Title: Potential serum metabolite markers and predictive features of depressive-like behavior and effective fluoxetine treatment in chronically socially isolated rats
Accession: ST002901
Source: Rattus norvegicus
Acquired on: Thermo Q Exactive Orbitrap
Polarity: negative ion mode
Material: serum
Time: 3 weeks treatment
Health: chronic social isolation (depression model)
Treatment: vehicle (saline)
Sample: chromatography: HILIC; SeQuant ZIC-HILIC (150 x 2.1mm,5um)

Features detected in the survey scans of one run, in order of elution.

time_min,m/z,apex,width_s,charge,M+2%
16.52,209.0814,6.1e4,13,-,-
16.52,114.0572,6.0e4,13,-,-
16.52,229.1184,5.4e4,13,-,-
16.52,584.3233,3.6e4,13,-,-
16.52,611.3590,3.5e4,13,-,-
16.52,557.3050,3.4e4,13,-,-
16.52,251.1001,3.2e4,16,-,-
16.52,165.0899,3.1e4,13,-,-
16.52,236.1001,2.8e4,16,-,-
16.52,128.0461,2.5e4,82,-,-
16.52,383.1929,2.3e4,16,-,-
16.52,257.0661,1.7e4,16,-,-
16.52,204.0486,1.5e4,26,-,-
16.52,118.0172,9.8e3,181,-,-
16.52,118.0605,8.8e3,168,-,-
16.58,89.0471,7.6e4,26,-,-
16.58,342.1893,7.1e4,10,-,-
16.58,285.1179,5.8e4,20,-,-
16.58,157.0878,1.5e4,23,-,-
16.58,118.0061,1.2e4,50,-,-
16.58,164.0477,9.1e3,33,-,-
16.58,272.0887,8.4e3,43,-,-
16.58,163.0410,7.0e3,49,-,-
16.63,129.0572,3.3e5,23,-,-
16.63,189.1252,3.1e5,13,-,-
16.63,202.1204,1.4e5,13,-,-
16.63,236.0655,1.4e5,13,-,-
16.63,253.0555,1.0e5,13,-,-
16.63,280.0912,7.1e4,13,-,-
16.63,314.0082,4.1e4,13,-,-
16.63,151.0523,3.7e4,17,-,-
16.74,89.0224,3.4e5,36,-,-
16.74,132.8690,3.2e5,16,-,-
16.74,174.0028,2.2e5,17,-,-
16.74,335.1576,1.6e4,16,-,-
16.74,334.8796,9.5e3,30,-,-
16.80,219.1353,9.0e4,13,-,-
16.80,187.0088,1.6e4,59,-,-
16.80,158.0161,1.2e4,76,-,-
16.85,71.0139,9.8e4,36,-,-
16.85,196.0550,1.9e4,23,-,-
16.85,165.0566,1.0e4,102,-,-
16.85,175.0255,9.6e3,23,-,-
16.85,135.0464,9.5e3,33,-,-
16.85,267.0720,9.4e3,72,-,-
16.85,127.0038,8.8e3,69,-,-
16.85,221.0307,8.4e3,49,-,-
16.85,378.2411,8.3e3,59,-,-
16.91,225.0998,4.9e5,13,1,-
16.91,291.0285,4.6e5,16,1,-
16.91,61.9882,4.1e5,30,-,-
16.91,75.0090,4.0e5,16,-,-
16.91,129.0570,3.4e5,26,-,-
16.91,213.0862,2.9e5,13,-,-
16.91,391.1286,2.3e5,13,-,-
16.91,135.0311,2.3e5,30,1,-
16.91,129.9769,1.5e5,16,-,-
16.91,153.1135,1.4e5,10,-,-
16.91,165.0413,1.4e5,92,-,-
16.91,117.0571,1.3e5,591,-,-
16.91,332.0317,1.2e5,16,1,-
16.91,293.1758,9.7e4,23,1,-
16.91,147.0310,8.3e4,20,-,-
16.91,172.9586,7.4e4,23,1,-
16.91,277.1403,6.5e4,13,-,-
16.91,133.0155,6.3e4,20,-,-
16.91,149.0465,5.4e4,43,-,-
16.91,230.0760,4.5e4,16,-,-
16.91,459.1160,4.5e4,13,-,-
16.91,116.0366,3.9e4,541,-,-
16.91,218.9638,3.5e4,16,-,-
16.91,247.1300,3.3e4,13,-,-
16.91,176.0571,3.2e4,43,-,-
16.91,148.9921,2.8e4,59,-,-
16.91,154.9485,2.7e4,23,-,-
16.91,104.9550,2.7e4,39,-,-
16.91,270.9707,2.6e4,16,-,-
16.91,203.0575,2.5e4,13,-,-
16.91,245.0230,2.4e4,13,-,-
16.91,359.0161,2.4e4,16,-,-
16.91,286.0261,2.2e4,16,-,-
16.91,275.0560,2.1e4,13,-,-
16.91,201.0338,2.1e4,10,-,-
16.91,259.0785,2.0e4,13,-,-
16.91,349.0606,1.7e4,13,-,-
16.91,180.0603,1.6e4,63,-,-
16.91,77.0155,1.4e4,26,-,-
16.91,221.1550,1.2e4,66,-,-
16.91,94.0395,1.1e4,59,-,-
16.91,134.0373,9.8e3,63,-,-
16.91,173.9583,8.2e3,26,-,-
16.96,116.9299,1.1e5,557,-,-
16.96,280.9996,8.7e4,16,-,-
16.96,127.0162,4.3e4,763,-,-
16.96,89.0158,3.9e4,53,-,-
16.96,282.9967,2.9e4,13,-,-
16.96,257.1120,2.7e4,16,-,-
16.96,289.0332,2.5e4,13,-,-
16.96,80.9752,2.3e4,33,-,-
16.96,133.0518,2.1e4,63,-,-
16.96,145.0881,1.5e4,109,-,-
16.96,217.1197,1.5e4,30,-,-
16.96,196.9212,1.4e4,16,-,-
16.96,157.0516,1.3e4,122,-,-
16.96,166.0155,1.1e4,142,-,-
16.96,238.9319,1.0e4,185,-,-
16.96,165.0202,9.2e3,82,-,-
16.96,306.9191,9.1e3,46,-,-
16.96,123.0294,8.2e3,92,-,-
16.96,146.0372,7.9e3,20,-,-
16.96,236.1056,7.7e3,59,-,-
16.96,265.1477,7.5e3,33,-,-
17.02,157.0127,2.9e5,221,-,-
17.02,89.0027,8.2e4,63,-,-
17.02,335.0549,2.0e4,20,-,-
17.02,164.9483,1.6e4,36,-,-
17.02,289.0490,1.1e4,16,-,-
17.02,229.9373,9.7e3,72,-,-
17.02,235.9539,9.0e3,46,-,-
17.02,168.0310,8.4e3,26,-,-
17.02,208.9351,8.2e3,43,-,-
17.02,72.0173,6.9e3,39,-,-
17.07,75.0089,3.8e5,23,-,-
17.07,129.0206,3.4e4,59,-,-
17.07,229.9526,3.0e4,36,-,-
17.07,158.0469,8.9e3,174,-,-
17.13,126.9374,3.9e5,36,-,-
17.13,269.0877,9.4e4,39,-,-
17.13,89.0341,4.9e4,36,-,-
17.13,211.9140,3.7e4,92,-,-
17.13,185.0130,3.4e4,39,-,-
17.13,290.1719,2.8e4,13,-,-
17.13,178.9211,2.8e4,13,-,-
17.13,213.9111,2.6e4,106,-,-
17.13,262.9895,2.5e4,13,-,-
17.13,186.0463,2.4e4,63,-,-
17.13,202.0420,1.7e4,40,-,-
17.13,199.0230,1.2e4,63,-,-
17.13,186.9236,1.1e4,116,-,-
17.13,136.9110,9.2e3,26,-,-
17.13,188.9215,7.3e3,43,-,-
17.13,242.9436,7.3e3,26,-,-
17.18,202.1204,1.3e5,13,-,-
17.18,324.0925,4.1e4,17,-,-
17.18,89.0356,3.7e4,16,-,-
17.18,307.1023,3.3e4,13,-,-
17.18,92.9285,3.3e4,214,-,-
17.18,226.0654,2.0e4,106,-,-
17.18,230.1512,1.7e4,23,-,-
17.18,112.9910,1.6e4,69,-,-
17.18,101.9820,1.2e4,43,-,-
17.18,204.0485,1.0e4,46,-,-
17.18,139.0048,9.2e3,201,-,-
17.18,123.0100,8.6e3,40,-,-
17.18,189.0582,8.0e3,17,-,-
17.18,88.9976,7.2e3,36,-,-
17.18,319.2277,7.2e3,33,-,-
17.18,169.0878,6.9e3,53,-,-
17.18,160.0414,6.5e3,66,-,-
17.24,277.0126,2.4e5,16,1,-
17.24,363.0973,8.9e4,10,-,-
17.24,318.0159,7.4e4,13,-,-
17.24,266.9838,5.6e4,13,-,-
17.24,216.0605,4.3e4,13,-,-
17.24,344.9998,2.4e4,13,-,-
17.24,243.0962,2.2e4,13,-,-
17.24,189.0418,2.0e4,23,-,-
17.24,321.0390,1.6e4,16,-,-
17.24,275.0333,1.3e4,16,-,-
17.24,165.0314,9.6e3,168,-,-
17.24,146.0258,8.4e3,46,-,-
17.24,166.0446,8.2e3,46,-,-
17.24,110.0010,8.0e3,33,-,-
17.24,125.0369,7.9e3,188,-,-
17.24,114.9354,7.5e3,33,-,-
17.24,258.9522,6.9e3,13,-,-
17.24,161.0272,6.5e3,30,-,-
17.29,233.1507,1.5e5,13,-,-
17.29,221.0127,8.5e4,72,-,-
17.29,199.0706,8.0e4,13,-,-
17.29,89.0020,6.3e4,16,-,-
17.29,431.0843,2.6e4,13,-,-
17.29,268.9809,1.6e4,13,-,-
17.29,275.0174,1.6e4,13,-,-
17.29,110.0736,1.1e4,13,-,-
17.29,154.9972,9.6e3,46,-,-
17.29,160.0228,6.9e3,56,-,-
17.34,187.0427,8.6e4,46,-,-
17.34,251.0773,3.5e4,49,-,-
17.34,288.1199,2.6e4,13,-,-
17.34,242.1150,2.0e4,13,-,-
17.34,128.0729,9.7e3,20,-,-
17.40,129.0570,3.2e5,33,-,-
17.40,101.0254,3.1e5,56,-,-
17.40,201.0387,2.2e5,122,-,-
17.40,332.1459,3.8e4,16,-,-
17.40,238.9497,1.8e4,23,-,-
17.40,171.9873,1.6e4,43,-,-
17.40,270.0910,1.1e4,69,-,-
17.40,94.0052,1.0e4,26,-,-
